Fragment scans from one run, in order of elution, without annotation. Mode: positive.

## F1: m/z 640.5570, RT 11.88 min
strong (>30%): 283.2642
medium (5-30%): 284.2739 284.2628 395.2525 464.3361 411.0611 255.2349
weak (<5%): 192.9443 284.2856 312.3023

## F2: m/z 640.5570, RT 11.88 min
strong (>30%): 283.2645
medium (5-30%): 284.2686 311.2923 255.2339 311.3047
weak (<5%): 256.2443 519.8396 312.2854

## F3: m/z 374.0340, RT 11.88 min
strong (>30%): 267.9991 267.0057 268.9935 269.0044 270.0065 73.0492
medium (5-30%): 267.9898 268.0154 333.2379 271.9772

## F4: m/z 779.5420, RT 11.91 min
strong (>30%): 779.5512
medium (5-30%): 304.2417 387.3849 666.8277
weak (<5%): 391.2609 90.9769 695.3622 764.4980 151.0662 386.2639

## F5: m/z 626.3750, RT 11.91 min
strong (>30%): 586.3845 511.1557 135.1077 512.3491 586.2612 377.2098 499.3462 568.3537 408.9802 259.0823

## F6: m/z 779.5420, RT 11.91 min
strong (>30%): 779.5473
medium (5-30%): 618.8625
weak (<5%): 547.5638 468.0587 511.3483 484.5867 310.2896 427.1696 432.9641 629.5945

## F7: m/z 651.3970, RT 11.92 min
strong (>30%): 651.4011
medium (5-30%): 635.2043 244.1688 624.3690 323.1272 145.1308 396.2382 458.9290 588.1349 593.0810

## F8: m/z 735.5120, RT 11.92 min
strong (>30%): 214.9971 701.2450 403.2316 691.4227 640.7405 273.1117 321.1808 525.2484 454.4275 378.2375

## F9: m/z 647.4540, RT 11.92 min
strong (>30%): 629.3458 591.1619 607.1999 321.2035 412.0490
medium (5-30%): 423.1486 432.4698 556.2214 188.9224 331.1598

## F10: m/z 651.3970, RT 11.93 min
strong (>30%): 651.4061
medium (5-30%): 625.0299 461.2657 316.6671 491.3411 351.2177 593.9823 109.0978 547.3673 301.0690

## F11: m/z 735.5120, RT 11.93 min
strong (>30%): 735.5082
medium (5-30%): 566.9906 178.9271 675.3823 432.8575 413.9062 351.0736 713.9372 181.9857 446.8110

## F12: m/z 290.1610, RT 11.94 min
strong (>30%): 260.1557 275.1729 218.1538 222.1259 93.0743
medium (5-30%): 138.0071 260.1284 207.1187 247.0970 194.0924

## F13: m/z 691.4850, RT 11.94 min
strong (>30%): 407.2859 645.4739 413.2140 484.9604 503.3419 551.4917 369.3690 234.8988 664.4501 674.2980

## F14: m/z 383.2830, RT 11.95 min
strong (>30%): 207.0964 301.0728 383.2787 175.0605 343.2291 207.1229 366.2322 206.1165 343.1252 99.0962

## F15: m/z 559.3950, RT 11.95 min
strong (>30%): 489.8005 315.1975 458.3091 260.8260 440.9333 295.1672 327.0065 513.2991 309.1838 455.0575

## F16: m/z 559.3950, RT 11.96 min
strong (>30%): 267.1434 524.1589 486.4239 359.1002 369.9571 429.0228 497.0164 343.9107 373.9895 374.3035

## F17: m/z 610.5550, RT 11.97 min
strong (>30%): 283.2675 293.0900 277.9198
medium (5-30%): 584.8746 326.8751 571.2538 569.2698 521.3574 584.0051 437.2677

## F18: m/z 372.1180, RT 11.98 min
strong (>30%): 316.0872 260.0179
medium (5-30%): 317.0909 149.0976 121.0640 222.9037 336.3249 372.1131 227.1586 111.1197

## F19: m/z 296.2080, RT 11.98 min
strong (>30%): 79.0544 256.2652 111.0826 81.0706 225.1579 255.2291 164.9363 129.1234 99.9772 253.0790

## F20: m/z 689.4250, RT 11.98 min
strong (>30%): 689.4351 689.4164
medium (5-30%): 476.9650 242.8491 358.7156 242.9977 350.2060 375.1935 205.1575 375.1726

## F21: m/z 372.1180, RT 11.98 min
strong (>30%): 316.0845 260.0238
medium (5-30%): 200.8672 261.0157 121.0624 317.0831 149.0975 260.0375 121.0686 121.1074

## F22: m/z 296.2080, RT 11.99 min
strong (>30%): 256.2631
medium (5-30%): 200.1438 293.6979 183.9485 151.0726 120.0856 123.1158 171.1115 215.0306 255.1186

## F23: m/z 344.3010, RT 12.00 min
strong (>30%): 344.2977 175.0518 302.1692 163.1629
medium (5-30%): 117.0658 178.1179 111.0362 133.1051 157.0251 201.0911

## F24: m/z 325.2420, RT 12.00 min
strong (>30%): 284.2971 285.1100
medium (5-30%): 285.2916 285.3045 89.0625 284.2708 308.0646
weak (<5%): 77.0436 107.9644 215.8916

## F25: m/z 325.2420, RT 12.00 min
strong (>30%): 284.2998 284.2897 285.2963
medium (5-30%): 282.3350 285.3116 284.2639 309.0903 83.0938 211.1082 71.0853

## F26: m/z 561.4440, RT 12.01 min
strong (>30%): 432.3861 439.8036 329.8458 207.1203 515.3869 324.1805 140.0610 391.9083 171.0112 205.0780

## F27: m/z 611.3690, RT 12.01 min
strong (>30%): 611.3612 401.4220 599.0309 548.6108 161.1133 495.3676 306.0534 320.2794
medium (5-30%): 255.2269 323.2739

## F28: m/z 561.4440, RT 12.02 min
strong (>30%): 362.2674 271.0625 403.2530 277.0722 446.2080 228.1150 439.8216 413.7996 260.0218
medium (5-30%): 259.1237

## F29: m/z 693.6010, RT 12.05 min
strong (>30%): 283.2700 309.2787 310.2804 398.2818 261.2615 332.1169 529.2378 319.2035 443.8745 416.3709

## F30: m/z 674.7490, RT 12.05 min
strong (>30%): 586.2607 665.2069 657.3918 89.0428 629.2803 421.8672 503.2105 323.1352 563.2189 657.3698

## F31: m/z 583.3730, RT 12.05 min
strong (>30%): 456.3487 89.0502 241.2258 416.9895 527.3217 543.3235 235.1789 283.1728 356.1915 133.0922

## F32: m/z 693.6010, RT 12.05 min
strong (>30%): 415.3376 648.9328 357.0911 397.3436 685.6395 191.1130 490.2039 310.2839 316.8801 104.0824

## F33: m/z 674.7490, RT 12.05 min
strong (>30%): 489.2499 441.1443 445.2818 286.9684 617.3718 255.0703 334.8353 455.3958 459.2667 539.3331

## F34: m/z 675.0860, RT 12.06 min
strong (>30%): 675.0893 460.0191 640.4794 664.3722 214.1365
medium (5-30%): 275.1386 630.3389 395.1565 473.0882 205.1574

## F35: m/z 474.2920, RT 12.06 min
strong (>30%): 362.1927
medium (5-30%): 306.1318 363.1987 429.2289 344.1449 351.8243 399.2216
weak (<5%): 415.0391 418.2650 447.2614

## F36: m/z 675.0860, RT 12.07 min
strong (>30%): 570.6737 133.0868 173.1182 193.1128 165.1037 633.4841 388.2559 658.1646 616.4062 137.1349

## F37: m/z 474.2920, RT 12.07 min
strong (>30%): 362.1870
medium (5-30%): 363.1888 362.2057 418.2501 412.2588 200.8732 202.1694 227.1828 156.0455 249.0442

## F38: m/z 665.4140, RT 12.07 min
strong (>30%): 538.8771 437.7006 343.2324 387.2716 663.0864 563.3012 646.3182 299.0635 531.3788 416.9728

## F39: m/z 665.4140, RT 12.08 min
strong (>30%): 665.4139
medium (5-30%): 319.2493 530.5931 449.3331 491.3385
weak (<5%): 625.3456 323.1910 349.1971 358.3481 581.3444

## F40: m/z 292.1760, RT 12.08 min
strong (>30%): 249.1434 121.1028 114.0732 147.1121
medium (5-30%): 234.1339 111.0791 91.0494 207.0991 278.0948 160.0894

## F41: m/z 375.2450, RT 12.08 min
strong (>30%): 269.0138 215.1051 334.3163 303.1764 180.9612
medium (5-30%): 231.1237 259.1546 335.3120 177.0708 254.2546

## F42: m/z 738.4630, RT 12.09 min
strong (>30%): 738.4536
medium (5-30%): 392.7385 609.5574 596.3634 642.0209 689.7712 492.8387 538.8976 567.3445 329.0904

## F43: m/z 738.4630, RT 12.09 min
strong (>30%): 648.0705 253.0414 511.0173 495.3502
medium (5-30%): 638.9570 408.9948 566.9639 230.9157 386.9844 695.4545

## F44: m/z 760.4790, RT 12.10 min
strong (>30%): 743.5791 510.2776 738.4615 94.0749 470.7337 122.0604 413.4191 433.2532 715.5419 572.7985

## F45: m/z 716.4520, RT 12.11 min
strong (>30%): 716.4595
weak (<5%): 544.9803 133.0883 556.5352 587.1887 576.5273 355.1888 477.6700 675.3063 243.8174

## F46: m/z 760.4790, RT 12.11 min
strong (>30%): 760.4893
medium (5-30%): 676.9511 677.2546 350.2358 678.9653 625.9501 641.4568
weak (<5%): 661.3258 319.0461 744.4648

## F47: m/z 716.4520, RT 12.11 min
strong (>30%): 716.4520
medium (5-30%): 401.1135
weak (<5%): 442.7625 454.7760 630.0559 303.1765 67.0566 515.3951 563.3121 217.0270

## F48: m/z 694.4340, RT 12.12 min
strong (>30%): 640.7895 416.2716 391.4785 648.4507 608.1620 550.3550 565.8441 677.4590 601.9491 350.1824

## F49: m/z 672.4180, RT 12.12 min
strong (>30%): 337.1975 133.0813 597.6130 466.3564 134.0945 542.2633 605.3868 217.1129 221.1429 459.2697

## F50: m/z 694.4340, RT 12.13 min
strong (>30%): 259.0924 538.9456 601.7644 336.3081 107.9677 120.9650 175.1524 536.9937 627.1674 457.4030

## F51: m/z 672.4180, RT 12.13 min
strong (>30%): 617.8450 238.8192 237.1602 89.0621 626.5501 366.1361 417.0852 559.2718 304.0964 412.2064

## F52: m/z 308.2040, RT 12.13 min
strong (>30%): 280.0918 264.1544 224.0761 191.0714 194.1054 175.1477 224.1461 179.1471 204.9465
medium (5-30%): 95.0854

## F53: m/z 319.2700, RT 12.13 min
strong (>30%): 95.0861 123.1170
medium (5-30%): 79.0569 81.0727 151.1542 109.0992 81.0682 93.0742 137.1357 135.1199

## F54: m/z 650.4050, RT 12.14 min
strong (>30%): 367.2975 475.3059 315.1836 640.3842 336.9659 387.2368 310.2906 525.1442 250.0419 444.3633

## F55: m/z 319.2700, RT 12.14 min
strong (>30%): 95.0864 109.1011 81.0698 123.1179
medium (5-30%): 147.1239 93.0697 121.1027 91.0521 135.1126 93.0771

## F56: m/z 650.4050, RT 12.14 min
strong (>30%): 490.9435 523.3340 478.2535 347.1170 592.3944 102.0691 229.2104 393.0156 551.0939 642.9791

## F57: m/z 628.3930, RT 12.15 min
strong (>30%): 264.0905 473.8560 251.1801 283.1795 340.1418 263.1579 570.4374 500.3635 232.8976 526.1652

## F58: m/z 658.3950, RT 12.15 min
strong (>30%): 658.4015
medium (5-30%): 459.2957 221.1494 428.0969 548.8636 475.7914 542.3541 235.2406 448.2462 617.3912

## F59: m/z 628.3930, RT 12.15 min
strong (>30%): 133.0865 415.2563 416.2645 249.2085 583.3248 102.0637 333.2074 487.0880 496.3375 403.9830

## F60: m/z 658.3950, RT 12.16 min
strong (>30%): 491.2932 89.0581 612.2573 628.9211 245.0800 432.3081
medium (5-30%): 513.4243 280.1735 487.3553 490.2522

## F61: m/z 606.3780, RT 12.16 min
strong (>30%): 107.0941 589.4160 451.7087 418.2195 274.1552 544.4515 89.0585 139.9167 191.0345 267.1721

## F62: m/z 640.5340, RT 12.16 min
strong (>30%): 551.5129 551.4901
medium (5-30%): 552.5184 398.3255 327.2883 595.5148 355.2921 622.5696 601.3118 622.5381

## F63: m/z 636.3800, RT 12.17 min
strong (>30%): 391.1938 582.0392 600.7928 427.1524 83.0832 421.3636 577.3073 181.8984 432.7439 349.2360

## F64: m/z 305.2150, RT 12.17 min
strong (>30%): 230.9990 235.1302 175.1559 264.0844 68.0390 207.1663 91.0509 186.1138 207.0167 95.0827

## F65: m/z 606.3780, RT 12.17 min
strong (>30%): 133.0853 407.2489

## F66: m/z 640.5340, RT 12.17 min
strong (>30%): 551.4996 552.5129
medium (5-30%): 456.3579 606.4140 327.2867 324.2891 497.1829 261.1823 622.5325 584.3905

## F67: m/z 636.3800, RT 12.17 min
strong (>30%): 292.2691 569.2424 351.2177 608.3771 494.5111 555.1981 80.9509 123.1169 619.3163 373.1505

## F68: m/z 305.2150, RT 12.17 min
strong (>30%): 305.2177 235.1394 93.0732 153.1038
medium (5-30%): 174.0348 248.0605 290.1920 276.1654 291.1006 210.0896

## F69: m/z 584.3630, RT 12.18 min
strong (>30%): 284.2212 133.0860 548.6159 574.9088 525.3344 277.2503 331.0065 520.2828 538.3137
medium (5-30%): 250.1791

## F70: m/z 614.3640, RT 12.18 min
strong (>30%): 415.2534 571.5225 528.1229 249.0776 584.3519 445.9095 586.8291 337.2832 573.3160 172.1109

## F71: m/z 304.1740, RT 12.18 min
strong (>30%): 117.0072 232.1231 290.1836 243.1098 103.0154 88.0259 234.1167 224.0852 289.1526 137.0133

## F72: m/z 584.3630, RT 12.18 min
strong (>30%): 538.3608 548.6300 541.2980

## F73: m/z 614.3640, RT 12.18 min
strong (>30%): 133.0911 215.1019 573.4177 177.1239 584.3994 360.7592 471.1713 327.2076 426.9477 574.3830

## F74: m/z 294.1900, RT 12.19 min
strong (>30%): 290.1184 294.1907 81.0421 210.1006 105.0704 164.9332 238.0696 111.0774 133.0784 223.1093

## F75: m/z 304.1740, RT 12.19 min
strong (>30%): 143.0907 223.1384 250.1430 289.1844 262.1665 263.1631 235.2050 137.1342 190.0116 284.3368

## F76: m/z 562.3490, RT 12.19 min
strong (>30%): 418.1923 162.0089 500.4067
medium (5-30%): 337.1653 476.1685 149.1352 212.9720 310.1813

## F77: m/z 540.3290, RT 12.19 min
strong (>30%): 356.2278 89.0628 89.0582 279.2217 359.2255 500.0709
medium (5-30%): 125.0295 198.0502 338.3670 283.1874

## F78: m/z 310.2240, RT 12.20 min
strong (>30%): 168.9880 253.1808 177.0982 296.0972 158.1659 171.1107 229.1994 195.0596 185.1187 203.1302

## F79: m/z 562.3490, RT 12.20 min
strong (>30%): 245.0792 390.8866 216.9275 505.3483 315.2012 146.0423

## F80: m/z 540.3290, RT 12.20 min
strong (>30%): 358.2343 327.2070 356.2194 441.8089 89.0599 133.0945 443.2600 443.2184 358.1389 500.3181

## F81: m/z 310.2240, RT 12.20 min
strong (>30%): 212.1407 227.1589 310.2208 199.0910 210.1435 208.0948 237.1100 172.9802 72.0446 269.1794

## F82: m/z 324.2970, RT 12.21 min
strong (>30%): 242.2493
medium (5-30%): 243.2504 283.2685
weak (<5%): 264.1878 88.0746 130.1173 194.0118 107.0846 219.1518 180.9101

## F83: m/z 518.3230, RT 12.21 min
strong (>30%): 482.4099 155.0999 402.1673 311.1076 461.2907 124.0804 415.7369 286.9258 317.0454 478.9348

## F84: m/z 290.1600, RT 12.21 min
strong (>30%): 260.1434 261.1531
medium (5-30%): 261.1412 275.1689 234.1286 284.7559 174.0586 169.0853 208.1258 158.0997

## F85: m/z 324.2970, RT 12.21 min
strong (>30%): 242.2488
medium (5-30%): 243.2504
weak (<5%): 283.2655 81.0697

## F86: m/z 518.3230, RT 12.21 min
strong (>30%): 477.3369 367.1488 258.1967 417.3038 377.2181 478.3445 249.0387 437.9471 477.2738 135.1169

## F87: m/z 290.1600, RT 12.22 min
strong (>30%): 247.1332 261.1525 260.1443 232.1121 207.1256 109.1049 205.1316 220.1095 221.1229 245.0995

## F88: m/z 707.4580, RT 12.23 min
strong (>30%): 707.4632
medium (5-30%): 667.0323 466.3888 257.1443 569.2903 663.4484 684.8908 327.2554 496.3388 685.9555

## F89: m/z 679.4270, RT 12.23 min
strong (>30%): 517.0521 536.2196 424.2179 675.3303 423.1200 483.6657 423.1715 342.7953 496.8372 363.2090

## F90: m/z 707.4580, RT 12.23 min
strong (>30%): 228.0049 644.4232
medium (5-30%): 619.5040 587.4074 172.0951 463.2991 452.5115 559.4305 588.4008 590.3514

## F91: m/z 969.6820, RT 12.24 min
strong (>30%): 969.6683
medium (5-30%): 950.6970
weak (<5%): 617.2443 646.8223 671.0071 953.6008 223.0955 828.9234 888.4767 659.8620

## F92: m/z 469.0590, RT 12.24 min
strong (>30%): 161.0238 388.2162 301.1805 107.9666 157.0886 226.2199 243.1203 181.1208 270.1295 330.1873

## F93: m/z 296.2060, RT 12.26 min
strong (>30%): 296.2031 225.1589 91.0555 82.0065 193.0731 252.1776 123.1228 173.1334 256.2583 121.0961

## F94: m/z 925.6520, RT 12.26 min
strong (>30%): 925.6453
weak (<5%): 365.2899 515.0038 602.3377 649.6375 735.2731 799.4756 436.1808

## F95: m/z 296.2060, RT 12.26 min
strong (>30%): 154.9740 136.1187 167.0730 256.2611 109.1068 214.1265 201.0387 122.9516 167.0571 281.2173

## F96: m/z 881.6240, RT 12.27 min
strong (>30%): 881.6188
weak (<5%): 708.9834 675.9034 832.6929 529.5116 806.5397 789.2488 460.3180 504.8152 521.0532

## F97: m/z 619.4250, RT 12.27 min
strong (>30%): 409.2554 557.3394 389.0081 288.2683 146.0463 280.2366 384.1315 107.0977 239.1304 536.9757

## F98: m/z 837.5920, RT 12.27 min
strong (>30%): 837.5922
weak (<5%): 739.5361 232.0630 465.2019 547.4373 371.0772 675.7272 583.3636 711.4561 819.3630

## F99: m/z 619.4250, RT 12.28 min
strong (>30%): 619.4257 307.2286
medium (5-30%): 203.0745 549.3214 337.1671 219.1991 577.3500 452.3106 596.6935 448.3298

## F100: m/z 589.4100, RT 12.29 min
strong (>30%): 342.7498 516.4367 223.1776 478.0490 163.0918 371.1726 533.5333 455.3320 184.9743 339.2816

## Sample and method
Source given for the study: cover crops
Study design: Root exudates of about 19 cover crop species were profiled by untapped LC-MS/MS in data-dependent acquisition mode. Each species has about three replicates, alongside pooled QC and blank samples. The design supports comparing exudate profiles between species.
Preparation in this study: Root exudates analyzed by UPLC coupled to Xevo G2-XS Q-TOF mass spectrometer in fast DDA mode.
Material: root exudate
Data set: CoverCrop RootExudates LCMS/MS DDA
